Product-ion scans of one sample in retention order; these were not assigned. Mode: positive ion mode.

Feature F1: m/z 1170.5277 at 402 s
145.0636:27 155.0993:12 163.0727:29 201.1018:10 289.1172:12 325.1471:100 326.1476:14 487.2078:24 488.2091:6 649.2885:12

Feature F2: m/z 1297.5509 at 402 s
145.0679:6 163.0726:18 189.0604:6 289.1137:10 307.1364:7 325.1428:100 326.1552:11 487.2159:18 488.2086:7 758.9892:7

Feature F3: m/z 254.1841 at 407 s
98.0674:6 122.1053:5 125.0812:14 155.0954:14 167.1376:16 194.1444:8 195.1316:100 196.1330:13 196.1816:5 254.1865:17

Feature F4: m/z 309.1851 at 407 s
125.0838:6 127.0971:11 136.0903:17 137.0351:7 155.0951:100 156.0955:13 165.0685:13 171.0976:5 182.0967:12 202.1089:5

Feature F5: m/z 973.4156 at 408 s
137.0765:8 145.0592:56 146.0616:7 155.1004:7 163.0739:100 253.1103:9 266.0446:8 289.1199:8 290.1170:11 325.1432:77

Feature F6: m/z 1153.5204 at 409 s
145.0614:8 163.0741:57 243.1226:8 325.1449:100 326.1492:20 487.2118:37 488.2239:10 633.1406:8 740.3295:8 801.7000:8

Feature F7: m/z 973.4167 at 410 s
127.0487:22 145.0627:92 146.0695:7 163.0728:55 164.0852:12 271.1075:7 325.1431:100 326.1452:16 451.1909:8 547.9494:8

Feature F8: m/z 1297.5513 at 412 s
127.0512:11 145.0631:19 163.0711:22 181.0917:14 289.1326:9 325.1459:100 326.1449:8 487.2044:25 488.2233:8 649.2500:9

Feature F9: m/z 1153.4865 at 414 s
145.0603:21 163.0770:29 164.0808:8 289.1262:10 325.1433:100 326.1490:15 348.1000:13 469.2077:11 487.2033:11 1058.7720:7

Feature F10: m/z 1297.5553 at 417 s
127.0482:6 145.0669:9 163.0737:21 289.1202:6 325.1458:100 326.1512:26 348.1104:9 392.1466:5 487.2109:33 699.2417:5

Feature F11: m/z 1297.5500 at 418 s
145.0625:6 163.0734:14 325.1441:100 326.1481:24 327.1546:7 348.1039:22 487.2022:19 488.2159:10 649.2876:6 650.2851:7

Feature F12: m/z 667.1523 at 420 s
145.0638:32 163.0780:12 180.1028:7 186.0502:6 245.1480:5 280.0590:4 540.0594:12 621.9826:5 622.0829:100 623.0875:17

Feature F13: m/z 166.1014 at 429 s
96.0611:5 103.0633:65 104.0653:17 104.0999:5 119.0788:5 119.9904:3 120.0115:3 120.0909:100 121.0937:9 151.0348:3

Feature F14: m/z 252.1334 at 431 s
98.0692:5 119.0458:4 125.0818:9 136.0733:100 137.0745:8 167.1341:30 194.1477:13 195.1306:100 218.9474:5 250.1534:5

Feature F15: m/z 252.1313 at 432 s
98.0664:7 119.0426:6 123.1303:4 125.0795:6 136.0746:88 137.0771:12 148.1149:6 167.1320:27 195.1305:100 196.1341:6

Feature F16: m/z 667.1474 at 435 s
127.0522:9 163.0749:11 185.0611:5 325.1432:10 540.0640:12 600.8262:5 622.0925:100 623.0984:14 623.1451:7 624.0817:6

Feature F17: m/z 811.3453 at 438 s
136.0701:9 145.0645:100 163.0753:66 181.0836:10 289.1278:15 325.1431:69 326.1508:20 348.1060:11 358.1716:8 542.6838:8

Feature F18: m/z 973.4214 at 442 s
136.0744:14 145.0639:60 147.0733:7 163.0763:56 289.1240:8 325.1426:100 325.2609:7 326.1373:16 348.1018:11 614.7261:7

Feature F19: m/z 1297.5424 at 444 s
127.0517:8 145.0615:14 163.0775:36 289.1107:4 325.1445:100 326.1540:9 327.1470:9 348.1047:14 487.2124:31 649.2832:5

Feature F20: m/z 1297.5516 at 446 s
145.0595:22 163.0734:11 198.1352:4 289.1204:5 325.1413:100 326.1449:16 348.1039:9 487.2111:17 649.2868:7 812.3513:4

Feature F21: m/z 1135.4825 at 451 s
127.0557:16 145.0613:41 163.0763:63 246.0995:8 289.1177:9 325.1466:100 326.1486:25 348.0920:8 487.2132:7 596.4241:7

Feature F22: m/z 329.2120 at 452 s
127.0989:100 149.0771:14 155.0953:80 156.1015:16 169.1510:46 197.1450:10 226.1714:13 227.1798:13 254.1764:9 272.1845:17

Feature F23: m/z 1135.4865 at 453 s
127.0526:5 145.0625:18 163.0753:36 289.1202:5 325.1440:100 326.1465:18 349.1011:5 487.2082:18 488.2275:6 636.5222:5

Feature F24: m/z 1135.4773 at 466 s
97.0392:5 145.0462:6 145.0620:13 146.0620:6 163.0779:27 289.1161:13 325.1438:100 326.1422:14 487.2087:14 559.9763:6

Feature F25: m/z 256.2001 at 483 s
98.0704:31 124.1224:8 151.1345:8 152.1207:18 153.1238:8 169.1481:70 197.1448:100 198.1555:19 239.1748:10 256.2001:26

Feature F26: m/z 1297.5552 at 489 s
145.0631:23 163.0755:10 265.1842:5 289.1184:7 325.1433:100 326.1476:12 336.1952:5 451.1738:5 487.2058:10 665.0308:5

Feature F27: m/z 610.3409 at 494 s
127.0973:59 155.0952:51 189.1039:42 268.1554:30 286.1659:100 287.1739:20 325.1841:22 422.2428:20 456.2514:29 610.3427:65

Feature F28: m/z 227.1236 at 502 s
116.0813:31 125.0802:6 135.1031:8 137.1189:80 137.1784:6 151.0971:5 181.1122:15 181.1482:10 182.1183:8 183.1283:100

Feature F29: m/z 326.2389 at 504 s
98.0681:6 166.0764:7 169.1495:6 180.0921:5 183.1672:7 213.1443:5 226.1780:5 229.1758:100 230.1797:12 326.2395:15

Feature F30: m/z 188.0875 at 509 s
115.0626:23 116.0685:9 117.0757:20 118.0763:100 140.0585:7 142.0790:25 143.0855:63 144.0935:27 146.0732:23 170.0728:23

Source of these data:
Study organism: Colostethus panamansis
Instrument: maXis
Medium: R2A broth
Extract: ethyl acetate
Setting: ventral skin
Dataset: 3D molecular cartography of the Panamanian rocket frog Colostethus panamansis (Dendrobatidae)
